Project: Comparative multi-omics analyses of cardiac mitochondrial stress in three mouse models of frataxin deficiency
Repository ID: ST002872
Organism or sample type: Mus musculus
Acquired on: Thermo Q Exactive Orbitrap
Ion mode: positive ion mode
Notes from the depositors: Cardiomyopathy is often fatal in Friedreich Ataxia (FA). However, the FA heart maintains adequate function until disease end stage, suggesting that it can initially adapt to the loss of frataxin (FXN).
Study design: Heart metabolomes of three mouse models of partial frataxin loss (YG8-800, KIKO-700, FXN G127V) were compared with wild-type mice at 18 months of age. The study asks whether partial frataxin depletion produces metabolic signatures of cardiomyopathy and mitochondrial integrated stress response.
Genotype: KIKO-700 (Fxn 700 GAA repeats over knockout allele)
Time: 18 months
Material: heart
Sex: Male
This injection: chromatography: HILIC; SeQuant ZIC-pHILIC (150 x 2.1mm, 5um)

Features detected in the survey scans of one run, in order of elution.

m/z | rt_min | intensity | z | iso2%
181.015 | 0.16 | 1.3e5 | - | -
433.005 | 0.30 | 3.0e4 | - | -
114.063 | 0.39 | 4.7e4 | - | -
114.063 | 0.81 | 5.2e4 | - | -
393.298 | 0.90 | 6.8e4 | - | -
227.125 | 0.96 | 2.9e4 | - | -
114.062 | 1.03 | 5.1e4 | - | -
190.020 | 1.12 | 3.0e4 | - | -
114.063 | 1.21 | 4.3e4 | - | -
250.903 | 1.30 | 3.8e4 | - | -
165.926 | 1.48 | 5.0e4 | - | -
114.069 | 1.59 | 1.0e5 | - | -
173.079 | 1.61 | 3.5e4 | - | -
202.969 | 1.61 | 2.8e4 | - | -
80.948 | 1.63 | 4.2e4 | - | -
366.949 | 1.63 | 3.8e4 | - | -
708.513 | 1.79 | 9.0e4 | 1 | -
721.508 | 1.79 | 7.1e4 | 1 | -
906.673 | 1.81 | 3.4e5 | 1 | 15
462.354 | 1.81 | 2.1e5 | 2 | -
491.375 | 1.81 | 1.8e5 | 2 | -
680.481 | 1.81 | 1.6e5 | 1 | -
964.715 | 1.81 | 1.6e5 | 1 | -
628.195 | 1.81 | 1.3e5 | 1 | 41
663.454 | 1.81 | 1.1e5 | - | -
637.306 | 1.81 | 1.0e5 | 1 | -
702.214 | 1.81 | 8.3e4 | 1 | 44
520.395 | 1.81 | 7.3e4 | 2 | -
433.332 | 1.81 | 3.4e4 | - | -
850.252 | 1.81 | 3.2e4 | 1 | -
732.547 | 1.83 | 3.7e5 | 1 | 12
449.349 | 1.83 | 1.9e5 | 1 | -
554.177 | 1.83 | 1.5e5 | 1 | 35
664.461 | 1.83 | 8.6e4 | - | -
684.203 | 1.83 | 8.4e4 | 1 | 49
610.185 | 1.83 | 8.2e4 | 1 | 34
371.101 | 1.83 | 7.1e4 | - | -
776.233 | 1.83 | 4.8e4 | 1 | 56
741.480 | 1.83 | 4.2e4 | - | -
631.413 | 1.83 | 3.7e4 | - | -
297.083 | 1.83 | 2.7e4 | - | -
480.158 | 1.85 | 7.4e4 | 1 | -
691.436 | 1.85 | 6.5e4 | 2 | -
463.131 | 1.85 | 5.8e4 | 1 | -
758.222 | 1.85 | 5.8e4 | 1 | 54
669.422 | 1.85 | 5.7e4 | 2 | -
735.461 | 1.85 | 5.2e4 | 2 | -
675.441 | 1.85 | 4.2e4 | - | -
537.536 | 1.85 | 3.9e4 | - | -
223.064 | 1.85 | 3.5e4 | - | -
763.493 | 1.85 | 3.5e4 | 2 | -
600.432 | 1.85 | 3.4e4 | - | -
445.121 | 1.85 | 3.4e4 | - | -
727.464 | 1.85 | 3.3e4 | - | -
757.474 | 1.85 | 3.0e4 | 2 | -
674.505 | 1.87 | 4.1e5 | 1 | -
482.369 | 1.87 | 2.2e5 | 1 | -
536.166 | 1.87 | 1.0e5 | 1 | 29
437.194 | 1.87 | 9.6e4 | - | -
625.396 | 1.87 | 6.7e4 | - | -
396.104 | 1.87 | 6.7e4 | - | -
647.409 | 1.87 | 5.8e4 | 2 | -
713.449 | 1.87 | 5.8e4 | 2 | -
682.364 | 1.87 | 5.7e4 | 1 | -
532.385 | 1.87 | 5.2e4 | - | -
369.085 | 1.87 | 5.1e4 | - | -
614.448 | 1.87 | 5.0e4 | - | -
708.488 | 1.87 | 4.5e4 | - | -
719.467 | 1.87 | 4.1e4 | 2 | -
556.406 | 1.87 | 4.0e4 | - | -
695.359 | 1.87 | 4.0e4 | - | -
598.453 | 1.87 | 4.0e4 | - | -
779.488 | 1.87 | 3.5e4 | - | -
774.486 | 1.87 | 3.2e4 | - | -
565.567 | 1.87 | 3.1e4 | - | -
705.451 | 1.87 | 2.8e4 | - | -
434.313 | 1.89 | 2.8e5 | 1 | -
498.364 | 1.89 | 1.4e5 | 1 | -
540.411 | 1.89 | 1.3e5 | 1 | -
620.437 | 1.89 | 7.4e4 | - | -
542.390 | 1.89 | 6.9e4 | 1 | -
576.411 | 1.89 | 6.4e4 | - | -
484.348 | 1.89 | 6.2e4 | 1 | -
752.516 | 1.89 | 4.7e4 | - | -
409.282 | 1.89 | 4.5e4 | - | -
450.270 | 1.89 | 4.1e4 | - | -
770.668 | 1.89 | 3.9e4 | - | -
488.359 | 1.89 | 3.6e4 | - | -
352.153 | 1.92 | 3.1e5 | 1 | -
768.539 | 1.92 | 2.2e5 | 1 | -
398.242 | 1.92 | 2.1e5 | - | -
563.377 | 1.92 | 1.4e5 | 1 | -
599.264 | 1.92 | 1.3e5 | 1 | -
521.309 | 1.92 | 1.0e5 | - | -
414.215 | 1.92 | 8.3e4 | - | -
327.100 | 1.92 | 7.6e4 | - | -
528.411 | 1.92 | 7.4e4 | - | -
325.201 | 1.92 | 4.8e4 | - | -
544.406 | 1.92 | 4.2e4 | - | -
796.572 | 1.92 | 3.7e4 | - | -
449.325 | 1.92 | 3.2e4 | - | -
621.419 | 1.92 | 3.0e4 | - | -
581.370 | 1.92 | 3.0e4 | - | -
473.265 | 1.94 | 4.2e5 | 1 | -
424.327 | 1.94 | 1.9e5 | 1 | -
404.220 | 1.94 | 1.2e5 | - | -
594.309 | 1.94 | 9.1e4 | - | -
287.149 | 1.94 | 9.0e4 | - | -
557.013 | 1.94 | 8.4e4 | 3 | -
483.353 | 1.94 | 8.0e4 | - | -
392.254 | 1.94 | 7.0e4 | - | -
589.353 | 1.94 | 6.8e4 | - | -
119.086 | 1.94 | 6.5e4 | - | -
334.202 | 1.94 | 6.0e4 | - | -
383.269 | 1.94 | 5.5e4 | - | -
332.206 | 1.94 | 4.9e4 | - | -
572.327 | 1.94 | 4.3e4 | - | -
140.002 | 1.94 | 2.7e4 | - | -
387.193 | 1.96 | 2.9e5 | 1 | -
440.322 | 1.96 | 2.7e5 | 1 | -
584.397 | 1.96 | 1.2e5 | - | -
366.285 | 1.96 | 1.1e5 | - | -
445.247 | 1.96 | 7.0e4 | - | -
301.216 | 1.96 | 6.1e4 | - | -
281.138 | 1.96 | 6.0e4 | - | -
567.371 | 1.96 | 4.1e4 | - | -
686.432 | 1.96 | 3.0e4 | - | -
382.280 | 1.98 | 3.3e5 | 1 | -
470.369 | 1.98 | 1.6e5 | 1 | -
717.439 | 1.98 | 1.5e5 | - | -
782.977 | 1.98 | 9.5e4 | 2 | -
486.364 | 1.98 | 7.9e4 | - | -
387.235 | 1.98 | 6.0e4 | - | -
309.131 | 1.98 | 5.6e4 | - | -
288.165 | 1.98 | 4.2e4 | - | -
404.207 | 2.00 | 2.7e5 | 1 | -
387.180 | 2.00 | 2.4e5 | 1 | -
738.951 | 2.00 | 2.0e5 | 2 | -
463.267 | 2.00 | 1.5e5 | - | -
542.671 | 2.00 | 1.1e5 | - | -
445.233 | 2.00 | 1.0e5 | - | -
512.986 | 2.00 | 8.7e4 | 3 | -
804.488 | 2.00 | 7.9e4 | 2 | -
487.801 | 2.00 | 5.6e4 | - | -
572.022 | 2.00 | 5.2e4 | - | -
310.222 | 2.00 | 4.8e4 | - | -
293.196 | 2.00 | 4.5e4 | - | -
531.326 | 2.00 | 4.3e4 | - | -
543.006 | 2.00 | 4.2e4 | - | -
472.349 | 2.00 | 3.8e4 | - | -
306.264 | 2.02 | 3.3e5 | 1 | -
760.462 | 2.02 | 2.0e5 | 2 | -
308.243 | 2.02 | 1.8e5 | - | -
291.217 | 2.02 | 1.0e5 | - | -
498.310 | 2.02 | 6.8e4 | 3 | -
195.138 | 2.02 | 5.6e4 | - | -
717.940 | 2.02 | 4.6e4 | - | -
244.227 | 2.02 | 4.3e4 | - | -
313.199 | 2.02 | 4.3e4 | - | -
384.322 | 2.02 | 4.2e4 | - | -
405.225 | 2.04 | 1.0e5 | - | -
527.661 | 2.04 | 9.4e4 | 3 | -
428.322 | 2.04 | 7.8e4 | - | -
258.155 | 2.04 | 6.6e4 | - | -
458.332 | 2.04 | 5.3e4 | - | -
442.312 | 2.04 | 5.1e4 | - | -
557.681 | 2.04 | 4.3e4 | - | -
171.138 | 2.04 | 4.0e4 | - | -
209.154 | 2.04 | 2.9e4 | - | -
738.449 | 2.06 | 3.2e5 | 1 | 26
324.238 | 2.06 | 3.2e5 | 1 | -
465.286 | 2.06 | 1.8e5 | 2 | -
782.475 | 2.06 | 1.3e5 | - | -
542.337 | 2.06 | 8.9e4 | - | -
571.688 | 2.06 | 7.4e4 | - | -
172.170 | 2.06 | 7.2e4 | - | -
509.312 | 2.06 | 6.8e4 | - | -
278.160 | 2.06 | 6.2e4 | - | -
250.201 | 2.06 | 6.1e4 | - | -
219.187 | 2.06 | 5.1e4 | - | -
352.269 | 2.06 | 4.4e4 | - | -
784.491 | 2.06 | 4.2e4 | - | -
445.289 | 2.06 | 3.6e4 | - | -
118.065 | 2.06 | 3.5e4 | - | -
230.175 | 2.06 | 3.4e4 | - | -
142.050 | 2.06 | 3.0e4 | - | -
540.331 | 2.08 | 4.0e5 | 2 | -
421.260 | 2.08 | 3.7e5 | 2 | -
399.247 | 2.08 | 3.4e5 | 2 | -
443.273 | 2.08 | 2.6e5 | 2 | -
412.327 | 2.08 | 2.5e5 | 1 | -
233.175 | 2.08 | 1.8e5 | - | -
824.486 | 2.08 | 1.4e5 | 1 | -
487.299 | 2.08 | 1.0e5 | - | -
401.262 | 2.08 | 9.8e4 | 2 | -
329.193 | 2.08 | 9.5e4 | - | -
249.133 | 2.08 | 9.3e4 | - | -
266.160 | 2.08 | 8.6e4 | - | -
370.280 | 2.08 | 8.5e4 | - | -
271.152 | 2.08 | 7.9e4 | - | -
294.227 | 2.08 | 7.5e4 | - | -
414.306 | 2.08 | 7.0e4 | - | -
347.183 | 2.08 | 5.8e4 | - | -
534.349 | 2.08 | 5.0e4 | - | -
289.237 | 2.08 | 3.7e4 | - | -
167.049 | 2.08 | 3.1e4 | - | -
274.084 | 2.08 | 3.1e4 | - | -
140.002 | 2.08 | 2.9e4 | - | -
912.537 | 2.08 | 2.9e4 | - | -
354.285 | 2.10 | 4.0e5 | 1 | -
780.459 | 2.10 | 2.2e5 | 1 | -
249.170 | 2.10 | 1.9e5 | - | -
696.438 | 2.10 | 1.7e5 | 1 | -
266.196 | 2.10 | 1.3e5 | - | -
379.249 | 2.10 | 1.1e5 | 2 | -
228.196 | 2.10 | 9.6e4 | - | -
173.081 | 2.10 | 9.3e4 | - | -
466.176 | 2.10 | 9.2e4 | - | -
400.291 | 2.10 | 8.8e4 | - | -
416.249 | 2.10 | 7.8e4 | - | -
240.181 | 2.10 | 7.5e4 | - | -
423.275 | 2.10 | 6.4e4 | - | -
868.512 | 2.10 | 6.4e4 | 1 | -
356.264 | 2.10 | 6.0e4 | - | -
261.133 | 2.10 | 5.5e4 | - | -
302.145 | 2.10 | 4.8e4 | - | -
490.322 | 2.10 | 4.0e4 | - | -
444.318 | 2.10 | 3.7e4 | - | -
239.089 | 2.12 | 2.8e5 | - | -
234.134 | 2.12 | 2.4e5 | - | -
207.159 | 2.12 | 2.2e5 | - | -
377.233 | 2.12 | 2.2e5 | 2 | -
241.105 | 2.12 | 2.1e5 | - | -
264.181 | 2.12 | 1.4e5 | - | -
372.223 | 2.12 | 1.3e5 | - | -
224.186 | 2.12 | 9.9e4 | - | -
653.415 | 2.12 | 9.4e4 | - | -
496.806 | 2.12 | 8.8e4 | 2 | -
235.154 | 2.12 | 6.8e4 | - | -
386.275 | 2.12 | 6.8e4 | - | -
651.901 | 2.12 | 6.0e4 | - | -
286.150 | 2.12 | 5.8e4 | - | -
252.181 | 2.12 | 4.3e4 | - | -
312.238 | 2.12 | 3.6e4 | - | -
175.133 | 2.15 | 1.4e5 | - | -
117.091 | 2.15 | 1.2e5 | - | -
272.134 | 2.15 | 1.2e5 | - | -
295.212 | 2.15 | 4.7e4 | - | -
242.175 | 2.15 | 3.7e4 | - | -
518.319 | 2.17 | 3.0e5 | 2 | -
328.197 | 2.17 | 1.1e5 | - | -
242.124 | 2.17 | 9.4e4 | - | -
211.133 | 2.17 | 6.7e4 | - | -
357.236 | 2.17 | 4.1e4 | - | -
202.144 | 2.17 | 3.7e4 | - | -
652.412 | 2.19 | 2.9e5 | - | -
496.305 | 2.19 | 1.9e5 | - | -
191.128 | 2.19 | 1.9e5 | - | -
284.171 | 2.19 | 1.5e5 | - | -
256.139 | 2.19 | 8.3e4 | - | -
289.141 | 2.19 | 6.3e4 | - | -
697.362 | 2.19 | 5.7e4 | - | -
267.144 | 2.19 | 4.7e4 | - | -
312.202 | 2.19 | 4.3e4 | - | -
741.389 | 2.19 | 4.2e4 | - | -
295.227 | 2.19 | 3.9e4 | - | -
281.196 | 2.19 | 3.8e4 | - | -
115.075 | 2.19 | 3.7e4 | - | -
613.341 | 2.19 | 3.4e4 | - | -
72.041 | 2.19 | 3.2e4 | - | -
194.154 | 2.19 | 2.9e4 | - | -
474.292 | 2.21 | 1.2e5 | 2 | -
208.155 | 2.21 | 1.2e5 | - | -
609.310 | 2.21 | 1.1e5 | 1 | -
653.336 | 2.21 | 9.4e4 | - | -
342.249 | 2.21 | 8.4e4 | - | -
228.144 | 2.21 | 8.0e4 | - | -
546.353 | 2.21 | 7.4e4 | - | -
232.191 | 2.21 | 6.9e4 | - | -
325.222 | 2.21 | 6.8e4 | - | -
402.270 | 2.21 | 5.6e4 | - | -
246.170 | 2.21 | 4.9e4 | - | -
107.070 | 2.21 | 4.5e4 | - | -
446.297 | 2.21 | 4.4e4 | - | -
569.315 | 2.21 | 4.3e4 | - | -
335.218 | 2.21 | 4.3e4 | - | -
229.144 | 2.21 | 4.0e4 | - | -
676.412 | 2.21 | 3.8e4 | - | -
216.196 | 2.21 | 3.6e4 | - | -
211.118 | 2.21 | 2.8e4 | - | -
240.144 | 2.23 | 1.0e5 | - | -
223.118 | 2.23 | 9.1e4 | - | -
525.289 | 2.23 | 7.0e4 | - | -
233.100 | 2.23 | 6.4e4 | - | -
347.204 | 2.23 | 5.8e4 | - | -
410.275 | 2.23 | 4.6e4 | - | -
566.287 | 2.23 | 4.5e4 | - | -
548.364 | 2.23 | 4.2e4 | - | -
541.263 | 2.23 | 3.9e4 | - | -
258.170 | 2.23 | 3.1e4 | - | -
162.076 | 2.23 | 2.8e4 | - | -
190.123 | 2.25 | 1.2e5 | - | -
237.170 | 2.25 | 7.0e4 | - | -
452.278 | 2.25 | 5.4e4 | - | -
632.386 | 2.25 | 5.0e4 | - | -
232.119 | 2.25 | 3.7e4 | - | -
306.191 | 2.25 | 3.1e4 | - | -
430.266 | 2.25 | 3.1e4 | - | -
142.061 | 2.25 | 2.9e4 | - | -
268.176 | 2.27 | 7.5e4 | - | -
267.180 | 2.27 | 5.6e4 | - | -
415.254 | 2.27 | 5.4e4 | - | -
218.154 | 2.27 | 3.6e4 | - | -
188.107 | 2.27 | 3.0e4 | - | -
625.284 | 2.27 | 2.8e4 | - | -
497.344 | 2.30 | 1.8e5 | - | -
437.236 | 2.30 | 1.6e5 | 1 | -
521.257 | 2.30 | 1.6e5 | 1 | -
481.262 | 2.30 | 1.4e5 | - | -
565.284 | 2.30 | 1.3e5 | - | -
453.210 | 2.30 | 1.2e5 | - | -
460.312 | 2.30 | 1.0e5 | - | -
358.244 | 2.30 | 8.6e4 | - | -
544.333 | 2.30 | 7.4e4 | - | -
497.236 | 2.30 | 7.0e4 | - | -
588.359 | 2.30 | 6.5e4 | - | -
192.138 | 2.30 | 6.2e4 | - | -
226.165 | 2.30 | 5.9e4 | - | -
504.338 | 2.30 | 5.8e4 | - | -
313.181 | 2.30 | 4.0e4 | - | -
196.170 | 2.30 | 3.9e4 | - | -
455.249 | 2.30 | 3.5e4 | - | -
581.257 | 2.30 | 3.5e4 | - | -
218.139 | 2.30 | 3.4e4 | - | -
180.066 | 2.30 | 3.1e4 | - | -
123.941 | 2.30 | 2.9e4 | - | -
180.138 | 2.30 | 2.9e4 | - | -
162.128 | 2.32 | 5.9e4 | - | -
196.118 | 2.32 | 5.6e4 | - | -
179.092 | 2.32 | 5.6e4 | - | -
214.144 | 2.32 | 3.8e4 | - | -
452.780 | 2.32 | 2.7e4 | - | -
393.210 | 2.34 | 2.9e5 | 1 | -
238.201 | 2.34 | 1.8e5 | - | -
371.228 | 2.34 | 1.7e5 | 1 | -
416.286 | 2.34 | 1.6e5 | 1 | -
409.184 | 2.34 | 1.5e5 | - | -
477.231 | 2.34 | 1.5e5 | 1 | -
500.307 | 2.34 | 1.1e5 | - | -
314.217 | 2.34 | 7.6e4 | - | -
223.154 | 2.34 | 7.0e4 | - | -
158.118 | 2.34 | 6.7e4 | - | -
246.153 | 2.34 | 4.8e4 | - | -
224.149 | 2.34 | 3.6e4 | - | -
176.107 | 2.36 | 3.7e5 | 1 | -
268.999 | 2.36 | 2.6e5 | - | -
433.205 | 2.36 | 1.1e5 | - | -
230.248 | 2.36 | 1.1e5 | - | -
411.223 | 2.36 | 5.7e4 | - | -
433.005 | 2.36 | 4.9e4 | - | -
135.102 | 2.36 | 4.6e4 | - | -
352.233 | 2.36 | 4.1e4 | - | -
482.325 | 2.36 | 3.9e4 | - | -
289.162 | 2.36 | 3.8e4 | - | -
245.136 | 2.36 | 2.7e4 | - | -
428.249 | 2.38 | 3.9e5 | 1 | -
349.183 | 2.38 | 3.4e5 | 1 | -
372.259 | 2.38 | 2.5e5 | 1 | -
370.295 | 2.38 | 1.2e5 | 1 | -
365.157 | 2.38 | 1.1e5 | - | -
456.281 | 2.38 | 1.0e5 | - | -
166.123 | 2.38 | 3.3e4 | - | -
182.139 | 2.38 | 2.9e4 | - | -
156.138 | 2.41 | 7.0e4 | - | -
148.112 | 2.41 | 6.1e4 | - | -
253.165 | 2.41 | 5.9e4 | - | -
172.133 | 2.41 | 5.4e4 | - | -
270.191 | 2.41 | 5.0e4 | - | -
272.258 | 2.41 | 3.0e4 | - | -
368.280 | 2.43 | 7.5e4 | - | -
208.133 | 2.43 | 4.2e4 | - | -
344.039 | 2.43 | 3.7e4 | - | -
250.903 | 2.43 | 3.1e4 | - | -
322.057 | 2.45 | 2.7e5 | 1 | -
178.123 | 2.45 | 1.6e5 | - | -
367.197 | 2.45 | 7.1e4 | - | -
389.178 | 2.45 | 5.7e4 | - | -
462.291 | 2.45 | 4.8e4 | - | -
262.111 | 2.45 | 3.9e4 | - | -
100.112 | 2.47 | 1.5e5 | - | -
384.223 | 2.47 | 1.5e5 | - | -
187.144 | 2.47 | 1.1e5 | - | -
321.131 | 2.47 | 1.0e5 | - | -
412.254 | 2.47 | 7.9e4 | - | -
179.128 | 2.47 | 4.2e4 | - | -
101.107 | 2.47 | 3.6e4 | - | -
199.108 | 2.47 | 3.3e4 | - | -
200.128 | 2.47 | 2.9e4 | - | -
348.326 | 2.47 | 2.9e4 | - | -
162.091 | 2.49 | 4.0e5 | 1 | -
